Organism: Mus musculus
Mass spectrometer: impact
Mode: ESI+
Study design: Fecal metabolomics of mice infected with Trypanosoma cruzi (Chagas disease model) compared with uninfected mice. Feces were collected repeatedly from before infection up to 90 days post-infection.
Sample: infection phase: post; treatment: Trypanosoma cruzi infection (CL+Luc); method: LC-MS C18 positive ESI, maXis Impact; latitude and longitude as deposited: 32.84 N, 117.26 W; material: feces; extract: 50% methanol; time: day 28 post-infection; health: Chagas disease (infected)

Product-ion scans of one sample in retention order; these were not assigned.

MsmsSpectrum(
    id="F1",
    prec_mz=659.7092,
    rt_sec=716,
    ms2=[(90.985,0.08),(158.968,0.08),(409.271,0.11),(417.274,0.11),(424.274,0.10),(453.797,0.08),(460.304,0.08),(467.310,0.11),(467.803,0.11),(468.805,0.08),(482.320,0.12),(496.328,0.09),(497.324,0.08),(511.841,0.08),(554.374,0.08),(562.362,0.08),(583.388,0.09),(584.383,0.08),(591.918,0.08),(598.401,0.12),(644.934,0.18),(645.184,0.38),(645.439,0.17),(655.945,0.17),(656.191,1.00),(656.437,0.94),(656.691,0.42),(656.945,0.27),(657.194,0.19),(657.446,0.08)]
)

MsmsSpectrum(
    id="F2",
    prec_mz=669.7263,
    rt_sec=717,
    ms2=[(158.966,0.12),(175.137,0.11),(226.955,0.20),(391.239,0.11),(417.269,0.12),(424.276,0.11),(468.307,0.10),(475.309,0.13),(475.811,0.11),(497.323,0.13),(511.336,0.17),(533.346,0.13),(548.352,0.12),(555.365,0.11),(562.377,0.13),(569.376,0.14),(591.393,0.10),(613.401,0.12),(623.394,0.11),(665.952,0.20),(666.208,1.00),(666.458,0.79),(666.708,0.80),(666.778,0.18),(666.954,0.62),(667.200,0.44),(667.447,0.34),(667.705,0.23),(667.797,0.12),(667.953,0.10)]
)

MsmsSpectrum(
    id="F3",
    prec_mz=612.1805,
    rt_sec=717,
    ms2=[(157.126,0.65),(175.139,0.48),(409.271,0.48),(609.339,1.00)]
)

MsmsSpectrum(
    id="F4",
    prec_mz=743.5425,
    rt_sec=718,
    ms2=[(117.095,0.47),(157.108,0.29),(175.138,0.40),(186.127,0.43),(313.205,0.33),(351.226,0.32),(380.251,0.57),(380.750,0.28),(389.254,0.63),(409.269,0.73),(409.776,0.39),(429.284,0.29),(438.289,0.88),(438.796,0.43),(447.296,0.85),(467.314,1.00),(467.813,0.44),(496.332,0.93),(496.833,0.32),(505.337,0.62),(525.352,0.77),(525.855,0.49),(554.375,0.48),(554.875,0.37),(563.379,0.51),(583.396,0.36),(583.894,0.32),(621.418,0.64),(679.461,0.63),(680.461,0.26),(725.500,0.27),(737.502,0.92),(738.510,0.41),(740.247,0.65),(740.499,0.75),(740.751,0.27)]
)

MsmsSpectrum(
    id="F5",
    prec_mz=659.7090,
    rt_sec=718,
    ms2=[(175.135,0.13),(395.247,0.17),(405.250,0.13),(409.263,0.19),(417.264,0.13),(438.290,0.23),(453.798,0.14),(461.302,0.12),(468.302,0.19),(475.307,0.21),(482.317,0.20),(504.329,0.15),(504.837,0.12),(505.335,0.14),(525.347,0.12),(533.349,0.23),(540.360,0.12),(545.372,0.12),(562.367,0.16),(569.377,0.16),(584.389,0.14),(598.896,0.15),(627.416,0.13),(644.937,0.17),(645.442,0.14),(649.440,0.13),(655.947,0.15),(656.193,0.72),(656.445,1.00),(656.695,0.32),(656.947,0.36)]
)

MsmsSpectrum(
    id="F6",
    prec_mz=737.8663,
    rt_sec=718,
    ms2=[(117.096,0.46),(157.109,0.17),(175.137,0.25),(186.125,0.20),(215.150,0.24),(226.957,0.23),(233.180,0.37),(313.198,0.26),(351.227,0.29),(371.242,0.18),(380.249,0.48),(380.746,0.19),(389.255,0.34),(409.272,1.00),(409.771,0.25),(429.291,0.16),(438.288,0.62),(438.793,0.36),(447.293,0.77),(467.312,0.69),(467.812,0.33),(496.333,0.51),(496.836,0.30),(497.338,0.16),(505.335,0.43),(525.354,0.52),(525.858,0.31),(554.375,0.45),(554.881,0.19),(563.379,0.37),(583.397,0.25),(612.422,0.22),(621.416,0.33),(641.439,0.18),(679.465,0.47),(718.232,0.16)]
)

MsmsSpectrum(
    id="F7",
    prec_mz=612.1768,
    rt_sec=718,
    ms2=[(158.967,0.82),(380.748,0.79),(409.273,1.00),(609.332,0.91),(609.745,0.87)]
)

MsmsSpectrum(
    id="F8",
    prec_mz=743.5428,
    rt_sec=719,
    ms2=[(117.096,0.46),(157.109,0.26),(157.127,0.25),(175.138,0.30),(186.128,0.30),(215.148,0.22),(351.230,0.35),(371.244,0.26),(380.248,0.46),(380.750,0.23),(389.253,0.57),(409.269,0.81),(409.771,0.34),(438.292,1.00),(438.794,0.37),(447.294,0.60),(467.311,0.90),(467.812,0.52),(496.330,0.72),(496.833,0.42),(505.336,0.58),(525.353,0.60),(525.854,0.45),(554.373,0.52),(554.875,0.31),(563.379,0.50),(583.399,0.33),(612.418,0.24),(621.420,0.56),(679.462,0.57),(737.502,0.68),(738.507,0.29),(739.992,0.24),(740.246,0.58),(740.500,0.72),(740.748,0.32)]
)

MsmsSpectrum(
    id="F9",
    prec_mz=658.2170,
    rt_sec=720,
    ms2=[(215.149,0.19),(359.224,0.18),(380.245,0.18),(388.254,0.22),(395.256,0.27),(405.248,0.21),(409.266,0.27),(424.282,0.23),(438.287,0.26),(453.295,0.26),(468.302,0.20),(475.309,0.21),(482.312,0.28),(511.338,0.35),(526.346,0.18),(533.350,0.26),(533.846,0.19),(554.373,0.22),(554.880,0.20),(562.374,0.24),(569.374,0.29),(593.389,0.19),(612.907,0.18),(613.406,0.22),(651.427,0.22),(655.936,0.87),(656.196,1.00),(656.437,0.63),(656.691,0.34)]
)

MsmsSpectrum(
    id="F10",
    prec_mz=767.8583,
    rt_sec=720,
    ms2=[(226.956,0.02),(744.847,0.83),(745.181,1.00),(745.515,0.67),(745.850,0.28),(746.187,0.13),(746.524,0.02),(764.200,0.04),(764.529,0.03),(764.869,0.03),(765.182,0.03),(765.275,0.03),(765.520,0.06)]
)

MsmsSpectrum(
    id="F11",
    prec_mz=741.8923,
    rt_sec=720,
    ms2=[(117.095,0.37),(157.109,0.27),(175.137,0.33),(186.128,0.25),(233.178,0.24),(331.213,0.22),(351.229,0.31),(351.730,0.21),(380.249,0.49),(389.254,0.51),(409.269,0.82),(409.772,0.34),(438.292,1.00),(438.791,0.46),(447.295,0.68),(467.311,0.95),(467.814,0.49),(496.333,0.89),(496.835,0.42),(505.335,0.50),(525.352,0.64),(525.855,0.48),(554.374,0.52),(554.877,0.34),(563.379,0.49),(583.396,0.35),(583.897,0.24),(612.418,0.25),(621.419,0.44),(622.426,0.23),(679.459,0.56),(680.468,0.21),(737.504,0.54),(738.505,0.23),(739.994,0.26),(740.244,0.45)]
)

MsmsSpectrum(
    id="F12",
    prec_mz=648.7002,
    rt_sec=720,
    ms2=[(226.954,0.12),(391.230,0.06),(424.261,0.07),(438.287,0.08),(439.793,0.07),(489.321,0.07),(496.334,0.13),(525.345,0.09),(554.378,0.08),(576.384,0.07),(591.391,0.08),(633.841,0.07),(633.935,0.22),(634.171,0.18),(634.427,0.13),(634.670,0.13),(634.927,0.07),(644.934,0.23),(645.186,1.00),(645.436,0.92),(645.685,0.38),(645.940,0.27),(646.194,0.09),(646.432,0.20),(646.922,0.07)]
)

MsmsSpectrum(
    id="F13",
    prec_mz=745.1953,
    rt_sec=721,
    ms2=[(117.097,0.42),(157.107,0.19),(157.126,0.16),(175.137,0.24),(186.128,0.27),(233.177,0.18),(313.201,0.24),(331.212,0.17),(351.227,0.29),(371.244,0.18),(380.250,0.47),(380.749,0.17),(389.252,0.42),(409.270,0.75),(409.771,0.36),(438.290,0.80),(438.792,0.41),(447.293,0.50),(467.310,1.00),(467.810,0.32),(496.331,0.73),(496.834,0.32),(505.336,0.45),(525.352,0.58),(525.855,0.36),(554.372,0.34),(554.872,0.22),(563.378,0.40),(583.395,0.31),(583.894,0.20),(612.410,0.21),(621.419,0.44),(679.460,0.44),(680.463,0.20),(737.503,0.61),(738.505,0.27)]
)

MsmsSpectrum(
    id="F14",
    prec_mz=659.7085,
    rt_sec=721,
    ms2=[(175.138,0.40),(388.249,0.48),(389.255,0.45),(395.252,0.47),(402.262,0.41),(405.248,0.39),(410.258,0.57),(424.270,0.48),(438.293,0.53),(438.792,0.37),(446.291,0.49),(453.292,0.41),(461.298,0.39),(467.303,0.43),(475.309,0.42),(482.308,0.46),(497.313,0.39),(504.332,0.49),(511.341,0.60),(533.854,0.50),(540.349,0.37),(554.372,0.35),(569.377,0.52),(583.393,0.35),(627.420,0.41),(656.189,0.49),(656.442,1.00),(656.694,0.39)]
)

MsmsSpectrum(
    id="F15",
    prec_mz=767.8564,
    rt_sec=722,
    ms2=[(226.953,0.04),(744.846,0.83),(745.182,1.00),(745.516,0.55),(745.850,0.38),(746.184,0.17),(746.520,0.06),(764.184,0.03),(764.521,0.06),(764.856,0.04),(765.509,0.04),(765.849,0.03)]
)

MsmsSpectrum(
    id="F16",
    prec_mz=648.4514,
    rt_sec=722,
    ms2=[(117.093,0.10),(186.128,0.10),(388.246,0.08),(403.250,0.08),(409.264,0.09),(417.260,0.09),(424.275,0.13),(429.287,0.08),(453.298,0.07),(467.313,0.10),(475.314,0.07),(496.834,0.08),(504.330,0.11),(518.347,0.08),(524.350,0.08),(569.384,0.08),(598.396,0.08),(598.910,0.08),(633.926,0.09),(634.181,0.09),(634.444,0.14),(634.937,0.08),(644.936,0.33),(645.129,0.10),(645.184,1.00),(645.433,0.85),(645.683,0.29),(645.934,0.14),(646.435,0.16),(646.922,0.07)]
)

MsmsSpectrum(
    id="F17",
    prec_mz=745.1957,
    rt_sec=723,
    ms2=[(99.085,0.19),(117.096,0.45),(157.127,0.19),(175.137,0.28),(186.128,0.42),(215.149,0.19),(233.179,0.22),(313.201,0.19),(351.228,0.29),(371.244,0.21),(380.248,0.53),(389.254,0.50),(409.269,0.88),(409.772,0.44),(438.290,0.95),(438.791,0.42),(447.296,0.57),(467.309,1.00),(467.812,0.48),(496.333,0.90),(496.835,0.51),(497.334,0.19),(505.337,0.54),(525.353,0.69),(525.855,0.48),(554.374,0.50),(554.876,0.31),(563.377,0.53),(583.393,0.38),(583.897,0.21),(612.417,0.31),(621.419,0.53),(679.461,0.65),(680.462,0.27),(737.504,0.70),(738.507,0.30)]
)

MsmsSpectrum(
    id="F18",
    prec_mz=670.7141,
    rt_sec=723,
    ms2=[(117.093,0.57),(133.091,0.65),(157.124,0.61),(349.188,0.60),(373.233,0.78),(389.246,0.94),(431.279,0.60),(438.288,0.86),(447.290,0.95),(460.313,0.80),(467.310,0.85),(467.812,0.65),(489.320,0.98),(496.331,0.88),(496.832,0.87),(512.324,0.74),(518.344,0.70),(525.356,1.00),(526.351,0.75),(533.349,0.57),(547.367,0.70),(554.376,0.96),(583.398,0.64),(599.393,0.57),(605.408,0.72),(612.422,0.58),(650.418,0.72),(667.452,0.67),(668.122,0.70)]
)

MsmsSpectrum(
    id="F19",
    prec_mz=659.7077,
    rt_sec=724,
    ms2=[(117.095,0.46),(157.126,0.43),(175.137,0.62),(226.954,0.47),(233.177,0.45),(380.247,0.62),(388.243,0.45),(402.262,0.62),(409.263,0.76),(417.270,0.52),(419.259,0.44),(424.275,0.71),(438.291,0.71),(439.283,0.51),(446.287,0.67),(460.301,0.41),(467.310,0.46),(468.297,0.53),(496.329,0.46),(504.328,0.62),(511.338,0.82),(519.336,0.44),(525.354,0.55),(526.346,1.00),(540.358,0.50),(547.365,0.49),(554.376,0.73),(569.377,0.44),(591.393,0.42),(651.434,0.44),(656.447,0.64),(657.430,0.41)]
)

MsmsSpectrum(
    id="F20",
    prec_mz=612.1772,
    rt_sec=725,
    ms2=[(158.971,1.00),(380.257,0.47),(389.256,0.63),(405.245,0.45),(409.274,0.42),(417.260,0.47),(417.759,0.45),(438.289,0.90),(446.291,0.35),(447.289,0.39),(463.297,0.49),(467.316,0.83),(467.818,0.81),(489.323,0.68),(496.339,0.36),(504.330,0.73),(525.352,0.58),(525.857,0.63),(533.342,0.58),(554.864,0.36),(563.384,0.34),(576.887,0.45),(583.396,0.38),(609.332,0.39)]
)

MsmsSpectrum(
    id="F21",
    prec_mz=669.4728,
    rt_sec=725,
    ms2=[(117.096,0.15),(157.127,0.11),(158.970,0.11),(175.137,0.10),(226.955,0.26),(375.240,0.10),(389.243,0.11),(402.261,0.14),(409.270,0.12),(447.285,0.13),(467.312,0.17),(489.326,0.17),(496.333,0.16),(496.833,0.11),(505.330,0.15),(525.355,0.24),(534.344,0.11),(554.374,0.16),(554.871,0.11),(563.364,0.15),(570.370,0.15),(591.388,0.10),(592.392,0.14),(639.394,0.10),(648.940,0.15),(649.186,0.10),(665.956,0.66),(666.207,1.00),(666.460,0.95),(666.708,0.55),(666.766,0.11),(666.958,0.39),(667.206,0.11),(667.458,0.16)]
)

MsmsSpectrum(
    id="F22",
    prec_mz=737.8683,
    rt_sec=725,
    ms2=[(99.086,0.19),(117.095,0.40),(157.109,0.22),(157.126,0.19),(175.137,0.35),(186.127,0.37),(215.151,0.19),(233.179,0.23),(313.202,0.28),(351.225,0.29),(371.246,0.21),(380.249,0.59),(380.749,0.19),(389.254,0.57),(409.269,0.85),(409.772,0.40),(438.290,0.96),(438.794,0.30),(447.295,0.71),(467.313,1.00),(467.812,0.35),(496.334,0.73),(496.833,0.35),(505.336,0.62),(525.353,0.56),(525.855,0.29),(554.376,0.33),(554.878,0.29),(563.376,0.48),(583.401,0.22),(612.414,0.26),(621.420,0.48),(679.463,0.47),(717.980,0.19),(718.238,0.24),(718.483,0.28)]
)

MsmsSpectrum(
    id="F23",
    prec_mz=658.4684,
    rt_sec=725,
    ms2=[(117.096,0.71),(157.124,0.77),(216.927,0.68),(388.247,0.56),(395.254,0.81),(409.269,0.59),(431.278,0.74),(433.281,0.59),(439.279,0.82),(447.289,0.70),(453.294,0.75),(460.300,0.75),(467.313,0.81),(482.319,1.00),(489.324,0.85),(496.335,0.71),(496.829,0.68),(497.330,0.60),(504.827,0.57),(519.335,0.65),(525.357,0.70),(540.362,0.59),(540.862,0.59),(541.354,0.56),(554.373,0.81),(576.391,0.57),(583.393,0.63),(613.410,0.65),(655.952,0.74),(656.184,0.64),(656.443,0.60)]
)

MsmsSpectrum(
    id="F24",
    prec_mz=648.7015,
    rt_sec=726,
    ms2=[(117.096,0.62),(226.957,0.48),(359.217,0.59),(388.244,0.45),(417.268,0.54),(424.273,0.41),(438.290,0.66),(446.791,0.43),(447.298,0.41),(460.301,0.58),(467.311,0.54),(482.318,0.70),(496.332,0.58),(504.340,0.54),(512.340,0.42),(525.356,0.43),(540.362,0.58),(554.381,0.40),(569.382,0.42),(584.386,0.44),(627.426,0.52),(634.425,0.49),(645.183,0.94),(645.434,0.85),(645.695,0.53),(646.433,1.00)]
)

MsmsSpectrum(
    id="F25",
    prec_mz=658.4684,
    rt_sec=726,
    ms2=[(117.095,0.91),(175.139,0.71),(380.250,1.00),(389.253,0.64),(396.246,0.70),(409.273,0.92),(417.270,0.63),(424.280,0.85),(431.279,0.89),(447.296,0.79),(453.293,0.63),(460.304,0.76),(467.315,0.84),(467.811,0.73),(475.307,0.80),(482.319,0.84),(489.324,0.87),(490.323,0.74),(496.334,0.98),(497.323,0.86),(504.329,0.67),(505.339,0.66),(511.344,0.82),(512.326,0.68),(518.349,0.80),(533.350,0.67),(548.363,0.89),(554.374,0.71),(599.397,0.66),(606.396,0.62),(655.932,0.72),(656.198,0.69)]
)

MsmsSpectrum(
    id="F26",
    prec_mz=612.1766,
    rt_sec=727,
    ms2=[(117.098,0.02),(176.069,0.02),(200.959,0.01),(388.253,0.01),(401.926,0.02),(409.270,0.03),(417.270,0.01),(438.293,0.02),(446.288,0.02),(467.311,0.03),(467.818,0.01),(475.305,0.02),(496.332,0.02),(504.327,0.02),(525.359,0.01),(533.351,0.02),(554.364,0.02),(562.375,0.02),(562.885,0.01),(563.386,0.01),(584.396,0.02),(588.401,0.02),(609.336,0.02),(610.433,0.01),(612.168,1.00)]
)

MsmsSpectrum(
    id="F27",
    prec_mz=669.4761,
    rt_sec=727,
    ms2=[(117.097,0.15),(158.968,0.12),(226.956,0.22),(349.186,0.12),(380.251,0.13),(389.247,0.18),(409.271,0.22),(438.293,0.20),(438.794,0.12),(467.314,0.30),(476.300,0.12),(496.334,0.13),(505.334,0.18),(525.351,0.23),(525.857,0.18),(534.346,0.14),(554.375,0.15),(563.365,0.14),(592.382,0.13),(612.417,0.12),(621.409,0.13),(639.397,0.18),(648.943,0.35),(649.192,0.16),(649.439,0.16),(650.425,0.15),(665.955,0.50),(666.209,0.74),(666.461,1.00),(666.712,0.57),(666.960,0.33),(667.449,0.15)]
)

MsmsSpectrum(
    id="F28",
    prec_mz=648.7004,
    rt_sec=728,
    ms2=[(117.096,0.67),(226.955,0.46),(380.252,0.55),(424.272,0.76),(424.782,0.50),(438.286,0.48),(446.291,0.51),(453.296,1.00),(460.304,0.71),(475.308,0.65),(489.327,0.81),(496.331,0.54),(504.330,0.44),(511.339,0.44),(525.361,0.46),(540.354,0.50),(547.352,0.48),(554.380,0.61),(562.371,0.46),(569.383,0.54),(569.885,0.41),(598.397,0.43),(645.439,0.49),(645.684,0.46),(646.425,0.71)]
)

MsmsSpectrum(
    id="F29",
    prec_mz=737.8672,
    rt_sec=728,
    ms2=[(99.085,0.21),(117.096,0.63),(157.109,0.33),(157.128,0.31),(175.137,0.50),(186.130,0.27),(226.955,0.21),(273.191,0.23),(313.203,0.22),(331.214,0.24),(351.228,0.26),(371.244,0.28),(380.249,0.56),(389.253,0.61),(409.271,0.88),(409.772,0.44),(438.293,0.98),(438.794,0.35),(447.295,0.89),(448.302,0.20),(467.311,1.00),(467.816,0.40),(496.334,0.73),(496.836,0.30),(505.337,0.53),(525.353,0.48),(525.853,0.40),(554.375,0.50),(554.871,0.25),(563.378,0.45),(583.396,0.23),(612.418,0.26),(621.421,0.55),(679.463,0.53),(718.233,0.52),(718.482,0.32)]
)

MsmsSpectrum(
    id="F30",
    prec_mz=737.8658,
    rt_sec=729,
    ms2=[(99.086,0.27),(117.096,0.75),(157.107,0.30),(157.126,0.30),(175.137,0.60),(186.129,0.36),(233.178,0.29),(313.202,0.28),(331.212,0.25),(351.227,0.36),(371.242,0.25),(380.250,0.72),(380.751,0.24),(389.255,0.58),(409.270,0.84),(409.773,0.40),(438.290,1.00),(438.795,0.45),(447.295,0.78),(467.311,1.00),(467.814,0.44),(496.332,0.82),(496.834,0.46),(505.336,0.67),(525.352,0.65),(525.854,0.42),(554.374,0.46),(563.379,0.47),(583.396,0.34),(583.900,0.27),(621.420,0.40),(679.459,0.43),(717.983,0.28),(718.234,0.42),(718.487,0.43),(718.727,0.29)]
)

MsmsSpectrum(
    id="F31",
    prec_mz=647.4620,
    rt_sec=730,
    ms2=[(175.135,0.93),(233.177,0.86),(374.230,0.64),(388.251,0.63),(409.765,0.67),(424.270,0.63),(424.774,0.71),(431.284,0.68),(432.269,0.73),(438.285,0.60),(467.309,0.63),(467.816,0.79),(482.313,0.62),(490.314,0.72),(496.333,1.00),(504.332,0.83),(505.333,0.59),(511.338,0.65),(511.838,0.66),(518.347,0.64),(519.338,1.00),(540.359,0.73),(554.369,0.84),(569.383,0.60),(577.397,0.63),(634.430,0.82),(644.936,0.77),(645.187,0.84),(645.439,0.87)]
)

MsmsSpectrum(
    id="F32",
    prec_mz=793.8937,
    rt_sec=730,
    ms2=[(99.084,0.15),(117.095,0.27),(157.126,0.18),(175.136,0.29),(186.130,0.17),(226.955,0.18),(233.177,0.14),(366.233,0.16),(380.249,0.20),(389.249,0.17),(395.256,0.21),(409.271,0.18),(419.261,0.21),(424.279,0.25),(438.295,0.20),(438.790,0.18),(447.294,0.24),(453.298,0.26),(453.800,0.21),(467.311,0.32),(482.314,0.25),(496.333,0.23),(511.336,0.24),(525.354,0.24),(540.358,0.27),(554.373,0.16),(569.380,0.17),(641.432,0.14),(679.463,0.23),(737.504,0.27),(744.846,0.87),(745.179,1.00),(745.516,0.68),(745.845,0.25),(746.180,0.16),(767.509,0.21)]
)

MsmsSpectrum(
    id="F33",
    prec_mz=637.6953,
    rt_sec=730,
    ms2=[(87.047,0.27),(115.082,0.17),(117.096,0.33),(133.090,0.15),(158.968,0.52),(175.136,0.20),(200.958,0.22),(226.956,1.00),(313.199,0.17),(395.250,0.15),(409.278,0.22),(424.270,0.15),(429.282,0.22),(435.287,0.19),(438.294,0.32),(439.287,0.17),(496.334,0.38),(505.332,0.19),(525.354,0.31),(525.864,0.19),(584.392,0.16),(621.414,0.22),(622.918,0.33),(623.178,0.16),(633.919,0.16),(634.178,0.75),(634.429,0.64),(634.684,0.35),(635.174,0.23)]
)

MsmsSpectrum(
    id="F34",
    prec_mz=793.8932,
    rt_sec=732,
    ms2=[(115.081,0.13),(117.096,0.16),(157.127,0.15),(175.138,0.19),(226.954,0.17),(361.224,0.14),(366.232,0.12),(389.252,0.17),(395.252,0.13),(409.268,0.17),(424.277,0.20),(438.288,0.28),(438.791,0.19),(447.298,0.19),(453.292,0.24),(467.311,0.22),(482.315,0.27),(482.817,0.13),(496.333,0.25),(505.337,0.12),(511.336,0.22),(511.837,0.20),(525.350,0.12),(540.359,0.23),(554.373,0.11),(563.383,0.13),(569.380,0.19),(621.419,0.17),(651.432,0.15),(679.460,0.12),(737.498,0.14),(744.847,0.56),(745.184,1.00),(745.515,0.72),(745.854,0.36),(746.186,0.16)]
)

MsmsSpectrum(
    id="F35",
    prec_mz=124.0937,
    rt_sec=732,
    ms2=[(77.045,0.04),(79.059,0.04),(83.066,0.32),(105.050,0.05),(106.068,0.07),(107.067,0.13),(108.086,0.02),(121.092,0.10),(122.102,0.26),(124.092,1.00)]
)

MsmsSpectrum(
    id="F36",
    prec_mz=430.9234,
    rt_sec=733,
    ms2=[(90.982,0.64),(158.968,1.00),(159.970,0.03),(184.889,0.04),(226.955,0.43),(428.330,0.06)]
)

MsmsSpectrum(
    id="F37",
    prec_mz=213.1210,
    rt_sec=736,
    ms2=[(132.074,0.06),(146.086,0.05),(172.092,0.07),(173.100,0.10),(213.117,1.00)]
)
